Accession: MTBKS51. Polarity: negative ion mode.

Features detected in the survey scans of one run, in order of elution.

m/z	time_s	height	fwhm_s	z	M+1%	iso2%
134.988	572	1.2e1	6	-	-	-
155.862	572	3.0e0	5	-	-	-
162.844	573	2.1e1	13	-	-	-
175.865	573	4.9e0	4	-	-	-
125.927	573	1.1e1	3	-	-	-
162.985	574	1.6e1	5	-	-	-
217.865	574	8.6e0	3	-	-	-
316.752	574	2.0e0	2	-	-	-
165.853	575	8.5e0	3	-	-	-
609.621	575	2.0e0	3	-	-	-
161.859	575	1.5e1	3	-	-	-
188.894	575	4.1e0	2	-	-	-
352.869	575	4.1e0	5	-	-	-
405.273	576	1.6e1	9	-	-	-
178.980	576	1.1e1	7	-	-	-
118.995	576	7.1e0	4	-	-	-
100.936	576	2.1e1	9	-	-	-
195.814	576	1.3e1	5	-	-	-
134.997	576	1.1e1	5	-	-	-
147.894	576	7.1e0	4	-	-	-
129.874	576	7.0e0	3	-	-	-
118.932	577	1.0e1	3	-	-	-
170.838	577	9.3e0	4	-	-	-
175.872	577	4.1e0	3	-	-	-
1040.513	577	2.0e0	4	-	-	-
1004.308	577	2.0e0	3	-	-	-
171.878	577	6.3e0	6	-	-	-
469.775	577	5.1e0	7	-	-	-
405.273	578	1.6e1	9	-	-	-
183.020	578	1.2e1	4	-	-	-
151.880	578	6.1e0	7	-	-	-
185.858	578	4.1e0	6	-	-	-
113.936	578	4.0e0	4	-	-	-
123.903	578	7.2e0	7	-	-	-
168.838	579	7.1e0	6	-	-	-
129.871	579	5.1e0	7	-	-	-
150.905	579	4.1e0	3	-	-	-
134.893	579	1.7e1	8	-	-	-
138.875	579	4.1e0	4	-	-	-
114.939	580	1.6e1	9	-	-	-
122.895	580	1.2e1	4	-	-	-
138.026	580	2.0e0	3	-	-	-
1133.381	580	2.0e0	4	-	-	-
668.583	580	3.0e0	3	-	-	-
137.011	581	3.6e1	55	-	-	-
206.977	581	1.7e1	12	-	-	-
160.845	581	1.9e1	12	-	-	-
155.873	581	6.1e0	3	-	-	-
101.945	581	5.1e0	4	-	-	-
112.982	581	5.1e0	3	-	-	-
100.932	582	2.0e1	9	-	-	-
103.924	582	1.1e1	5	-	-	-
143.868	582	9.2e0	2	-	-	-
229.027	582	5.1e0	4	-	-	-
125.876	582	3.9e1	15	-	-	-
178.981	582	1.0e1	7	-	-	-
189.870	582	4.1e0	4	-	-	-
128.929	582	3.0e0	4	-	-	-
103.921	583	1.8e1	13	-	-	-
146.938	583	1.4e1	6	-	-	-
180.864	583	1.1e1	4	-	-	-
118.996	583	9.1e0	6	-	-	-
172.830	583	8.1e0	4	-	-	-
163.849	583	8.1e0	7	-	-	-
272.788	583	8.1e0	7	-	-	-
125.931	583	1.8e1	12	-	-	-
218.870	583	1.0e1	7	-	-	-
162.989	584	1.0e1	6	-	-	-
161.910	584	3.0e0	3	-	-	-
117.930	584	2.9e1	17	-	-	-
145.931	584	1.1e1	8	-	-	-
195.816	585	1.6e1	4	-	-	-
118.934	585	9.1e0	3	-	-	-
135.902	586	1.4e1	14	-	-	-
300.842	586	3.0e0	4	-	-	-
172.835	586	1.4e1	10	-	-	-
339.204	586	9.1e0	2	-	-	-
184.870	586	4.1e0	5	-	-	-
134.991	587	1.2e1	4	-	-	-
424.766	587	4.1e0	3	-	-	-
100.935	588	2.6e1	6	-	-	-
182.860	588	7.1e0	3	-	-	-
368.978	589	2.2e1	4	-	-	-
118.903	589	5.1e0	5	-	-	-
151.885	589	4.1e0	7	-	-	-
113.935	589	4.0e0	5	-	-	-
102.950	590	2.5e1	18	-	-	-
117.931	590	2.0e1	7	-	-	-
188.891	590	4.6e0	5	-	-	-
233.856	590	4.1e0	5	-	-	-
531.285	590	2.7e1	3	-	-	-
485.286	591	2.8e1	6	-	-	-
136.894	591	1.0e1	7	-	-	-
129.878	591	6.1e0	4	-	-	-
405.275	592	1.7e1	2	-	-	-
125.930	592	1.6e1	5	-	-	-
171.891	592	3.0e0	5	-	-	-
118.991	593	7.1e0	5	-	-	-
102.948	593	2.6e1	5	-	-	-
199.854	593	9.1e0	4	-	-	-
262.853	593	4.9e0	4	-	-	-
531.293	594	2.8e1	5	-	-	-
100.936	594	2.2e1	5	-	-	-
405.268	594	1.7e1	4	-	-	-
153.882	594	7.1e0	4	-	-	-
170.835	595	1.9e1	6	-	-	-
218.872	595	6.2e0	5	-	-	-
155.871	596	6.1e0	4	-	-	-
122.898	596	7.1e0	4	-	-	-
218.872	596	6.2e0	5	-	-	-
178.864	596	6.1e0	7	-	-	-
129.866	597	7.1e0	4	-	-	-
102.953	597	2.8e1	4	-	-	-
485.278	597	2.4e1	4	-	-	-
160.842	598	2.6e1	11	-	-	-
122.895	598	9.5e0	4	-	-	-
157.868	598	8.5e0	12	-	-	-
179.847	598	8.1e0	4	-	-	-
532.306	598	7.1e0	5	-	-	-
160.845	598	2.3e1	7	-	-	-
159.873	599	1.3e1	9	-	-	-
112.989	599	6.1e0	7	-	-	-
127.874	599	2.6e1	17	-	-	-
195.812	600	1.8e1	14	-	-	-
215.871	600	7.1e0	4	-	-	-
162.985	600	1.3e1	7	-	-	-
168.831	600	7.1e0	5	-	-	-
531.285	601	2.2e1	3	-	-	-
134.893	601	1.9e1	7	-	-	-
123.901	601	8.1e0	5	-	-	-
188.843	601	7.1e0	4	-	-	-
100.932	602	2.6e1	8	-	-	-
102.949	602	2.1e1	8	-	-	-
170.836	602	1.7e1	3	-	-	-
125.933	603	1.3e1	5	-	-	-
162.838	603	2.1e1	5	-	-	-
405.261	604	1.4e1	4	-	-	-
143.868	604	8.1e0	6	-	-	-
262.861	604	8.1e0	5	-	-	-
101.936	604	7.5e0	4	-	-	-
114.933	604	7.0e0	6	-	-	-
118.992	604	8.1e0	6	-	-	-
177.848	604	7.1e0	7	-	-	-
199.857	605	1.3e1	5	-	-	-
134.902	605	1.5e1	6	-	-	-
118.929	605	1.1e1	6	-	-	-
157.865	605	9.7e0	5	-	-	-
179.850	605	8.6e0	3	-	-	-
190.851	605	5.1e0	5	-	-	-
174.876	606	1.0e1	6	-	-	-
368.976	606	9.0e0	4	-	-	-
272.793	606	7.1e0	2	-	-	-
112.989	606	5.7e0	4	-	-	-
117.930	606	2.8e1	11	-	-	-
145.933	606	1.1e1	9	-	-	-
118.920	606	1.1e1	5	-	-	-
103.922	607	1.6e1	5	-	-	-
676.375	608	1.9e1	3	-	-	-
126.882	608	3.0e0	4	-	-	-
172.834	608	1.3e1	7	-	-	-
197.810	609	2.6e1	11	-	-	-
151.881	609	6.1e0	4	-	-	-
229.031	609	4.1e0	3	-	-	-
531.283	609	1.3e1	4	-	-	-
262.863	609	4.6e0	4	-	-	-
100.933	610	2.8e1	11	-	-	-
722.383	610	1.1e1	11	-	-	-
141.872	610	1.0e1	7	-	-	-
127.872	610	2.7e1	5	-	-	-
162.843	610	2.2e1	7	-	-	-
199.855	611	9.1e0	6	-	-	-
675.375	611	3.3e1	4	-	-	-
144.920	611	1.1e1	3	-	-	-
438.110	611	3.0e0	4	-	-	-
182.861	611	3.0e0	5	-	-	-
118.927	612	1.0e1	5	-	-	-
135.904	612	8.1e0	5	-	-	-
127.875	612	2.2e1	5	-	-	-
102.948	612	2.1e1	5	-	-	-
114.937	612	1.1e1	5	-	-	-
153.876	612	9.6e0	5	-	-	-
101.941	612	9.4e0	3	-	-	-
170.838	613	1.1e1	6	-	-	-
485.276	614	1.7e1	5	-	-	-
112.983	614	1.0e1	10	-	-	-
531.283	614	1.5e1	3	-	-	-
141.876	614	1.1e1	4	-	-	-
174.836	615	9.7e0	4	-	-	-
118.999	615	5.3e0	7	-	-	-
218.871	616	1.4e1	5	-	-	-
199.804	616	9.1e0	7	-	-	-
123.904	616	6.7e0	3	-	-	-
146.940	616	1.6e1	26	-	-	-
200.857	616	6.1e0	3	-	-	-
129.871	616	5.9e0	4	-	-	-
112.987	617	1.1e1	9	-	-	-
163.848	617	6.1e0	4	-	-	-
457.803	617	4.1e0	4	-	-	-
675.366	617	2.9e1	10	-	-	-
103.925	617	1.2e1	6	-	-	-
159.872	618	1.4e1	3	-	-	-
151.875	618	1.0e1	3	-	-	-
127.872	618	2.9e1	22	-	-	-
160.846	618	2.5e1	6	-	-	-
164.844	618	1.2e1	7	-	-	-
195.816	619	2.2e1	11	-	-	-
208.842	619	6.1e0	5	-	-	-
100.935	619	3.0e1	5	-	-	-
162.842	619	2.0e1	9	-	-	-
118.940	619	4.3e0	4	-	-	-
677.385	619	3.0e0	6	-	-	-
161.865	620	1.6e1	4	-	-	-
486.290	620	7.1e0	3	-	-	-
117.931	622	2.8e1	22	-	-	-
134.896	622	2.3e1	16	-	-	-
183.018	622	1.6e1	6	-	-	-
168.842	622	1.2e1	10	-	-	-
721.362	622	1.7e1	7	-	-	-
136.894	622	1.4e1	7	-	-	-
199.810	623	1.8e1	21	-	-	-
114.938	623	1.3e1	4	-	-	-
162.985	624	1.4e1	8	-	-	-
175.878	624	5.1e0	4	-	-	-
104.932	624	3.0e0	4	-	-	-
134.992	625	1.2e1	6	-	-	-
161.868	625	2.1e1	4	-	-	-
170.838	626	1.7e1	6	-	-	-
178.976	626	1.3e1	6	-	-	-
146.934	626	1.1e1	4	-	-	-
118.990	626	8.1e0	10	-	-	-
172.839	626	1.7e1	4	-	-	-
197.810	627	3.0e1	28	-	-	-
418.975	627	1.5e1	4	-	-	-
163.852	627	9.1e0	4	-	-	-
102.948	627	2.2e1	8	-	-	-
122.895	627	7.1e0	6	-	-	-
405.271	628	1.9e1	3	-	-	-
146.939	628	1.4e1	4	-	-	-
173.875	628	1.4e1	7	-	-	-
125.875	628	4.1e1	55	-	-	-
161.847	628	6.9e0	4	-	-	-
153.870	628	6.8e0	4	-	-	-
100.933	629	2.9e1	15	-	-	-
119.911	629	4.1e0	4	-	-	-
339.215	629	1.1e1	4	-	-	-
155.868	630	7.1e0	6	-	-	-
102.953	630	2.1e1	9	-	-	-
721.380	630	1.8e1	5	-	-	-
676.369	630	1.1e1	3	-	-	-
485.297	630	1.0e1	4	-	-	-
172.874	630	7.1e0	4	-	-	-
151.874	630	6.1e0	4	-	-	-
160.844	631	2.3e1	9	-	-	-
162.982	631	1.5e1	5	-	-	-
180.892	631	4.1e0	5	-	-	-
162.840	632	2.4e1	9	-	-	-
168.839	632	1.7e1	5	-	-	-
101.935	632	1.3e1	3	-	-	-
141.873	632	1.2e1	6	-	-	-
180.860	632	5.1e0	4	-	-	-
195.815	633	2.4e1	16	-	-	-
118.933	633	7.1e0	4	-	-	-
146.943	633	7.1e0	5	-	-	-
118.996	633	6.1e0	2	-	-	-
675.369	635	3.5e1	8	-	-	-
157.869	635	6.6e0	5	-	-	-
127.874	635	2.5e1	7	-	-	-
102.949	636	2.1e1	14	-	-	-
174.877	636	1.3e1	6	-	-	-
123.903	636	6.1e0	3	-	-	-
170.836	636	2.1e1	6	-	-	-
206.977	636	1.9e1	11	-	-	-
151.879	636	6.3e0	3	-	-	-
118.936	637	1.2e1	3	-	-	-
249.155	637	1.2e1	4	-	-	-
205.849	637	8.1e0	5	-	-	-
144.922	638	1.6e1	3	-	-	-
172.834	638	1.5e1	8	-	-	-
113.929	638	6.1e0	9	-	-	-
177.847	638	6.1e0	4	-	-	-
126.885	638	4.1e0	4	-	-	-
129.873	639	6.1e0	5	-	-	-
187.977	639	7.1e0	5	-	-	-
134.899	640	2.3e1	13	-	-	-
173.878	640	1.2e1	7	-	-	-
122.902	640	4.6e0	4	-	-	-
162.845	641	2.4e1	9	-	-	-
134.895	641	2.0e1	10	-	-	-
141.870	641	1.2e1	4	-	-	-
339.201	641	1.2e1	3	-	-	-
162.839	641	2.8e1	8	-	-	-
118.991	641	5.1e0	3	-	-	-
405.273	642	1.5e1	6	-	-	-
117.929	642	2.6e1	8	-	-	-
176.839	642	5.1e0	3	-	-	-
229.028	642	4.1e0	3	-	-	-
118.921	643	6.1e0	3	-	-	-
324.766	643	3.0e0	4	-	-	-
162.984	643	1.2e1	8	-	-	-
144.872	643	4.1e0	5	-	-	-
103.924	644	1.9e1	11	-	-	-
137.010	644	3.5e1	19	-	-	-
170.837	644	2.1e1	16	-	-	-
101.931	644	9.4e0	6	-	-	-
216.862	644	8.1e0	6	-	-	-
136.902	645	1.0e1	5	-	-	-
241.798	645	6.1e0	4	-	-	-
118.991	645	5.0e0	3	-	-	-
144.923	645	1.4e1	4	-	-	-
123.900	646	9.1e0	8	-	-	-
206.979	646	1.5e1	3	-	-	-
146.941	646	1.0e1	8	-	-	-
113.922	646	6.1e0	2	-	-	-
100.930	647	2.1e1	6	-	-	-
153.874	647	1.2e1	4	-	-	-
143.863	647	1.0e1	4	-	-	-
101.938	647	8.0e0	4	-	-	-
180.866	648	8.1e0	5	-	-	-
112.987	649	7.7e0	6	-	-	-
125.931	649	1.7e1	8	-	-	-
101.952	649	3.0e0	5	-	-	-
141.870	650	1.3e1	3	-	-	-
151.880	650	1.0e1	4	-	-	-
339.197	650	8.1e0	6	-	-	-
311.172	650	6.1e0	5	-	-	-
134.891	650	2.8e1	4	-	-	-
117.932	650	2.0e1	7	-	-	-
127.873	651	2.4e1	21	-	-	-
162.989	651	1.3e1	9	-	-	-
225.806	651	3.1e0	4	-	-	-
122.896	652	5.1e0	3	-	-	-
199.855	652	1.2e1	7	-	-	-
103.918	652	1.1e1	3	-	-	-
101.933	652	6.4e0	7	-	-	-
145.933	653	7.1e0	6	-	-	-
195.812	654	2.7e1	6	-	-	-
174.885	655	6.7e0	4	-	-	-
162.842	655	2.8e1	10	-	-	-
114.936	655	1.4e1	11	-	-	-
141.866	655	9.0e0	5	-	-	-
216.857	656	7.9e0	5	-	-	-
112.988	656	1.1e1	3	-	-	-
118.989	656	7.1e0	4	-	-	-
123.903	657	4.9e0	4	-	-	-
197.814	657	3.0e1	13	-	-	-
135.893	657	5.4e0	4	-	-	-
179.844	658	8.8e0	4	-	-	-
199.805	658	1.7e1	3	-	-	-
101.939	658	8.0e0	4	-	-	-
178.981	658	7.1e0	4	-	-	-
179.839	658	6.8e0	5	-	-	-
178.868	658	6.1e0	7	-	-	-
157.871	658	5.6e0	2	-	-	-
418.992	658	4.1e0	3	-	-	-
102.953	659	1.8e1	4	-	-	-
146.938	659	1.3e1	3	-	-	-
143.864	659	8.2e0	3	-	-	-
129.874	659	7.1e0	4	-	-	-
137.011	660	3.3e1	15	-	-	-
164.844	660	9.1e0	4	-	-	-
209.835	660	4.1e0	3	-	-	-
174.869	661	6.5e0	4	-	-	-
162.891	661	6.1e0	2	-	-	-
126.933	662	6.1e0	6	-	-	-
200.854	662	4.8e0	3	-	-	-
173.878	663	1.3e1	4	-	-	-
102.947	663	2.9e1	6	-	-	-
161.852	663	9.3e0	5	-	-	-
485.282	663	9.1e0	8	-	-	-
151.884	663	5.4e0	7	-	-	-
112.989	664	1.1e1	4	-	-	-
141.870	664	9.9e0	3	-	-	-
100.933	664	3.3e1	45	-	-	-
195.815	664	2.6e1	4	-	-	-
137.011	665	3.2e1	12	-	-	-
174.835	665	1.4e1	3	-	-	-
134.988	665	9.1e0	6	-	-	-
162.844	665	2.6e1	10	-	-	-
168.846	665	1.0e1	2	-	-	-
123.907	665	5.1e0	4	-	-	-
150.903	665	5.1e0	5	-	-	-
197.809	666	3.3e1	5	-	-	-
103.921	666	1.3e1	3	-	-	-
170.833	666	1.9e1	13	-	-	-
208.824	666	7.4e0	4	-	-	-
197.875	666	5.1e0	4	-	-	-
206.979	667	1.0e1	8	-	-	-
200.854	667	5.1e0	3	-	-	-
117.929	668	2.4e1	7	-	-	-
206.831	668	5.1e0	4	-	-	-
136.893	669	1.2e1	5	-	-	-
125.878	669	3.9e1	18	-	-	-
127.876	669	1.9e1	3	-	-	-
146.940	670	1.5e1	3	-	-	-
125.930	670	1.6e1	9	-	-	-
162.985	670	1.3e1	13	-	-	-
485.297	670	1.1e1	8	-	-	-
176.832	670	5.1e0	5	-	-	-
160.846	671	2.5e1	12	-	-	-
143.987	671	3.0e0	4	-	-	-
